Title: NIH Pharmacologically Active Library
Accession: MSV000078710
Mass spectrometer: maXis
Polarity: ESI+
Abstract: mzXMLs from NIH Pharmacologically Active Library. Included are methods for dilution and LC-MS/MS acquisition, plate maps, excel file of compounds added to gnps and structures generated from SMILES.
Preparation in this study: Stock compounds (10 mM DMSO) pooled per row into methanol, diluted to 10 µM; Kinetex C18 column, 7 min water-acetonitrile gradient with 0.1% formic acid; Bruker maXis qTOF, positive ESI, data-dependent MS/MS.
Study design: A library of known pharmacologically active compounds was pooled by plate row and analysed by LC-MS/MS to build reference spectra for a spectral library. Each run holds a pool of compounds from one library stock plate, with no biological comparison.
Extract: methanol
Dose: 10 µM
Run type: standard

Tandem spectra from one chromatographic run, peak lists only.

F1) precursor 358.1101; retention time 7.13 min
- 148.1084:21
- 152.0659:18
- 153.0615:20
- 167.0724:20
- 168.0664:17
- 174.1218:17
- 178.0587:16
- 179.0013:18
- 179.0659:21
- 195.0906:100
- 196.0734:15
- 197.0445:22
- 216.9870:16
- 226.1420:13
- 228.1759:13
- 257.1116:14
- 260.0851:18
- 268.2891:15
- 270.1735:26
- 274.1532:28
- 289.0858:19
- 310.1888:26

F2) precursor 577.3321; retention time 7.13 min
- 131.8387:21
- 144.0167:24
- 168.9374:27
- 186.9541:22
- 221.0047:27
- 222.9515:48
- 239.8456:22
- 240.9624:100
- 242.9530:24
- 244.9493:23
- 366.8271:23
- 392.1702:34
- 408.1795:24
- 409.1313:24
- 410.1516:27
- 410.2652:23
- 411.1386:47
- 463.2899:22
- 532.3030:28
- 543.3904:24
- 575.3870:45
- 575.5991:23

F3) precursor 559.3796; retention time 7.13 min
- 139.0514:41
- 139.8388:27
- 156.1800:11
- 208.0169:27
- 210.0226:22
- 240.9936:36
- 247.9082:23
- 285.0559:26
- 309.0995:33
- 369.2135:9
- 380.1162:30
- 393.2154:28
- 401.3082:30
- 431.4266:22
- 475.4890:7
- 502.1496:30
- 503.5020:25
- 552.2183:9
- 557.3752:34
- 557.4504:20
- 557.4974:36
- 559.3842:100

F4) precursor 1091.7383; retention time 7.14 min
- 111.1159:5
- 115.0184:4
- 143.0105:5
- 157.8335:4
- 159.0712:5
- 168.9448:4
- 169.1493:4
- 240.9585:28
- 242.9551:17
- 244.9742:5
- 409.1449:19
- 411.1381:19
- 412.1485:6
- 442.8705:4
- 574.2294:4
- 577.3323:100
- 577.4036:5
- 578.3370:27
- 579.3279:50
- 580.3325:18
- 620.3400:4
- 1048.6785:4

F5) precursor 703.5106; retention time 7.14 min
- 185.1026:28
- 207.0535:28
- 216.9819:29
- 228.8619:25
- 234.9939:29
- 327.8809:25
- 334.0146:28
- 371.0976:34
- 385.1738:29
- 473.3300:33
- 479.2546:100
- 517.2884:28
- 537.3386:29
- 537.3930:25
- 586.3260:33
- 591.2620:30
- 625.3570:28
- 670.9557:26
- 672.3897:26
- 701.4288:27
- 701.9349:29
- 703.5062:56

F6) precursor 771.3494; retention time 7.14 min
- 115.0144:47
- 143.0142:43
- 147.1145:53
- 194.0941:45
- 209.0229:52
- 217.0024:39
- 256.2474:52
- 291.2014:51
- 292.1531:53
- 345.1646:47
- 349.1103:41
- 354.1751:46
- 366.7013:56
- 369.2747:40
- 475.2546:39
- 495.2203:46
- 517.2975:82
- 537.3958:98
- 627.3596:49
- 650.4153:44
- 707.9382:45
- 771.3403:100

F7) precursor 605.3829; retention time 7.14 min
- 96.0874:26
- 125.0606:30
- 159.9535:25
- 180.9451:27
- 183.0611:27
- 218.9978:40
- 219.2041:32
- 223.1409:23
- 234.9542:27
- 261.0554:34
- 274.1137:25
- 281.1310:30
- 283.1101:41
- 284.1794:26
- 299.2275:27
- 317.6578:27
- 321.1617:27
- 403.1804:23
- 537.3895:100
- 538.3909:34
- 539.3873:37
- 603.4005:25

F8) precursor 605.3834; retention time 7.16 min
- 77.0686:14
- 119.0775:20
- 187.0985:13
- 215.1098:18
- 219.1601:11
- 243.1151:19
- 244.9932:14
- 247.2445:15
- 333.0590:13
- 361.1770:14
- 369.2981:15
- 406.1557:13
- 422.0280:15
- 437.2010:16
- 537.3882:100
- 538.4000:30
- 539.3784:15
- 540.3748:12
- 603.1600:14
- 603.3808:14
- 603.4190:11
- 605.3824:21

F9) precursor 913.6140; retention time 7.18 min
- 129.9851:2
- 156.1387:4
- 210.0892:2
- 211.1117:2
- 243.0688:4
- 286.7659:2
- 307.8658:2
- 324.9075:3
- 346.0975:2
- 349.2781:2
- 349.9554:2
- 351.0323:2
- 399.2088:100
- 400.2099:25
- 401.2088:13
- 401.2651:3
- 402.2781:2
- 537.3904:5
- 537.4546:2
- 886.8839:2

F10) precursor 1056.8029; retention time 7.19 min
- 537.3933:99
- 538.3964:100
- 539.3950:62
- 540.3951:15
- 541.3963:5
- 543.3722:2
- 543.8729:2

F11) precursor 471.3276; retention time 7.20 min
- 109.1046:12
- 152.0586:18
- 175.1477:19
- 176.1000:18
- 184.1211:14
- 198.0742:13
- 199.0586:23
- 201.8428:19
- 209.0949:22
- 224.9853:13
- 233.2246:21
- 248.1560:15
- 251.1877:15
- 297.2135:15
- 301.0587:18
- 356.1897:15
- 381.1105:18
- 423.3250:22
- 454.1760:14
- 469.3807:13
- 469.4540:16
- 471.3213:100

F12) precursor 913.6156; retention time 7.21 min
- 97.0165:14
- 150.0965:11
- 188.0416:14
- 201.1280:10
- 243.0739:15
- 303.0408:11
- 337.1761:11
- 352.2937:13
- 376.9565:10
- 383.2818:10
- 389.1530:11
- 395.2350:13
- 399.2078:100
- 400.2182:22
- 400.2804:11
- 401.1986:23
- 402.2061:10
- 534.3856:11
- 537.3932:13
- 620.3652:11
- 655.3184:11
- 800.5486:16

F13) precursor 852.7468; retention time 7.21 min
- 83.0097:13
- 97.0635:13
- 115.0228:39
- 125.0963:15
- 133.0345:13
- 143.0148:100
- 144.0208:18
- 161.0239:14
- 170.0333:17
- 175.1293:13
- 218.9744:14
- 220.1718:15
- 238.2271:12
- 281.1445:14
- 329.2118:31
- 337.0994:18
- 340.3841:17
- 441.9916:13
- 537.3926:20
- 805.9697:16
- 808.0293:13
- 816.5369:14

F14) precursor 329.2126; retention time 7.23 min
- 92.9106:30
- 104.9108:28
- 124.9917:35
- 132.9266:30
- 134.9411:72
- 160.9293:30
- 162.9332:100
- 163.9888:32
- 164.9390:31
- 167.0359:34
- 180.9458:69
- 182.9387:30
- 194.0498:31
- 204.9864:41
- 211.0277:28
- 218.9857:32
- 220.9670:38
- 222.9992:29
- 231.0230:30
- 240.2701:62
- 286.1257:29
- 327.2399:28

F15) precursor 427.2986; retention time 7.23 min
- 142.1574:46
- 146.1890:24
- 157.9561:27
- 177.0865:30
- 187.0984:25
- 200.0258:35
- 204.9624:20
- 212.1453:26
- 227.1609:27
- 238.1410:26
- 239.1126:14
- 283.1639:38
- 288.8085:14
- 300.0856:29
- 350.2569:19
- 352.1704:37
- 381.2931:21
- 389.2472:23
- 413.1570:29
- 424.2633:25
- 425.2827:32
- 427.3033:100

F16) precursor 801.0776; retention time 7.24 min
- 162.9320:62
- 174.1246:31
- 180.9479:30
- 218.9963:45
- 220.9826:29
- 329.1031:43
- 376.1760:30
- 403.1456:50
- 460.2810:55
- 509.1497:43
- 510.1504:30
- 537.3904:30
- 537.4589:30
- 538.3894:33
- 543.3774:100
- 543.8648:62
- 544.3632:46
- 545.3766:44
- 677.3424:64
- 679.3318:41
- 749.3588:36
- 751.3661:99

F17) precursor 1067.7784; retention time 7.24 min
- 132.0262:16
- 143.0249:18
- 329.2051:26
- 403.7083:14
- 409.1543:26
- 436.7930:15
- 537.3989:36
- 538.4257:16
- 539.4013:15
- 543.3815:16
- 545.3133:14
- 550.9518:18
- 551.4214:18
- 552.4172:14
- 552.8643:14
- 552.9204:14
- 553.2504:46
- 553.3698:100
- 554.2587:25
- 554.3729:55
- 555.3990:14
- 556.3724:14

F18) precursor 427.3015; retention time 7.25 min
- 141.0561:28
- 180.0602:10
- 180.9453:25
- 202.0833:16
- 256.1139:29
- 261.1457:27
- 267.1886:11
- 312.2115:37
- 323.1590:15
- 330.3077:17
- 332.1261:32
- 369.2178:19
- 372.2031:31
- 394.4798:10
- 408.7350:36
- 424.4358:25
- 427.3070:100

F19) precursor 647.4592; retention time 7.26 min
- 101.0611:20
- 108.0718:19
- 117.0877:26
- 130.1576:24
- 147.1173:34
- 233.0758:18
- 235.1101:18
- 259.1137:22
- 291.1131:23
- 308.9494:21
- 347.1735:19
- 350.2384:22
- 403.2288:20
- 405.2377:22
- 441.2752:19
- 538.3973:19
- 539.6162:18
- 547.2581:21
- 575.4087:22
- 589.5602:18
- 644.1874:20
- 647.4620:100

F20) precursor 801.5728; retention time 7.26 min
- 105.0475:22
- 218.9972:24
- 258.8254:21
- 275.0639:23
- 329.1143:28
- 331.1174:21
- 403.1434:26
- 409.1577:22
- 459.2664:24
- 511.1457:25
- 537.3939:58
- 538.4052:29
- 543.3699:29
- 543.8731:46
- 544.3668:51
- 544.8636:25
- 545.3741:30
- 677.3395:34
- 678.3416:23
- 749.3582:100
- 751.3687:83
- 753.3621:31

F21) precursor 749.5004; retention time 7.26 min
- 135.0601:20
- 143.0154:19
- 162.9480:20
- 222.9717:18
- 223.1025:25
- 225.8071:22
- 309.0159:19
- 374.2950:18
- 407.0427:20
- 482.0729:18
- 539.3970:18
- 635.4023:19
- 677.3363:20
- 693.3515:27
- 694.3472:22
- 695.3185:22
- 709.3740:100
- 709.4597:28
- 710.3784:38
- 711.3763:46
- 712.3864:24
- 749.5027:75

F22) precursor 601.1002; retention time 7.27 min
- 121.0093:20
- 168.0814:37
- 172.9898:87
- 174.9856:31
- 180.0786:34
- 182.9846:62
- 184.9800:30
- 200.0503:19
- 206.9095:66
- 208.9062:22
- 230.9626:27
- 240.9587:23
- 247.0273:100
- 248.0298:22
- 249.0257:34
- 250.0307:21
- 255.0685:20
- 298.9601:97
- 300.9593:44
- 303.9986:34
- 336.0128:25
- 409.0459:21

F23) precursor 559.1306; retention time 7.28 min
- 84.9467:25
- 123.0964:51
- 172.1055:57
- 180.9721:51
- 202.1144:54
- 229.9685:54
- 265.0845:78
- 289.1673:52
- 293.0931:65
- 331.1112:66
- 335.0671:45
- 342.4081:80
- 348.1667:85
- 355.3339:65
- 409.8867:46
- 412.9711:23
- 467.4768:48
- 517.3206:69
- 518.3397:42
- 529.1533:28
- 557.4161:100
- 559.1245:57

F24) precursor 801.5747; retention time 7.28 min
- 143.0144:36
- 190.9377:29
- 219.0006:32
- 222.9984:32
- 230.9993:36
- 233.0160:30
- 234.9476:28
- 329.1036:32
- 331.1050:35
- 459.2775:41
- 460.2682:31
- 513.1523:29
- 537.3912:27
- 543.3710:53
- 543.8765:73
- 544.3730:100
- 544.8718:37
- 545.3757:37
- 677.3406:51
- 749.3535:90
- 750.3661:29
- 751.3721:51

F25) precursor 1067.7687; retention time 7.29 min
- 143.0154:68
- 263.1857:17
- 314.1841:20
- 326.1536:19
- 380.1786:21
- 444.7326:17
- 459.2763:20
- 486.2613:22
- 514.4860:20
- 526.4326:18
- 537.3860:75
- 538.3931:52
- 539.3920:19
- 543.3631:22
- 548.3715:21
- 551.3998:26
- 553.1594:18
- 553.3687:100
- 554.2881:19
- 554.3658:96
- 555.3583:37
- 633.0312:23

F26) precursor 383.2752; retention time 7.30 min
- 95.0853:28
- 108.0531:36
- 127.1101:39
- 147.1145:20
- 184.0967:42
- 250.1175:40
- 255.1781:39
- 284.7939:25
- 351.1961:14
- 353.1496:17
- 381.2658:24
- 383.2764:100

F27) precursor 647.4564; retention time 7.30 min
- 73.1003:31
- 147.1175:24
- 175.0766:31
- 233.1455:31
- 236.1273:27
- 291.1060:25
- 291.1114:38
- 292.1205:35
- 314.1204:27
- 324.1005:26
- 347.1778:32
- 348.1776:24
- 366.3318:27
- 381.2697:37
- 441.2960:40
- 442.2709:24
- 479.2746:33
- 537.3945:39
- 563.8176:25
- 566.3678:28
- 603.4440:25
- 647.4531:100

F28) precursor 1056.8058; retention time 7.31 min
- 537.3926:85
- 538.3968:100
- 539.3950:45
- 540.3961:15
- 541.3964:2
- 543.3685:3
- 543.8761:3

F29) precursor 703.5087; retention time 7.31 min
- 161.0176:22
- 181.0550:17
- 181.0845:19
- 186.1057:23
- 204.9139:20
- 224.9822:20
- 342.1649:20
- 349.1290:18
- 365.7035:21
- 479.2638:20
- 485.7739:25
- 487.3281:21
- 521.9709:21
- 539.4078:21
- 546.2803:19
- 565.3830:20
- 592.3862:20
- 643.4278:19
- 661.4620:20
- 699.5641:26
- 701.2762:24
- 703.5089:100

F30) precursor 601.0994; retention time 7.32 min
- 156.0729:30
- 168.0757:67
- 172.9903:96
- 174.9882:51
- 182.9834:29
- 184.9853:35
- 208.9053:39
- 212.9528:35
- 215.9572:45
- 224.9211:35
- 226.9151:51
- 240.9583:31
- 247.0257:100
- 249.0229:56
- 298.9593:81
- 299.9598:34
- 300.9612:80
- 303.9906:29
- 338.0095:37
- 344.0982:29
- 537.3992:56
- 599.3596:35
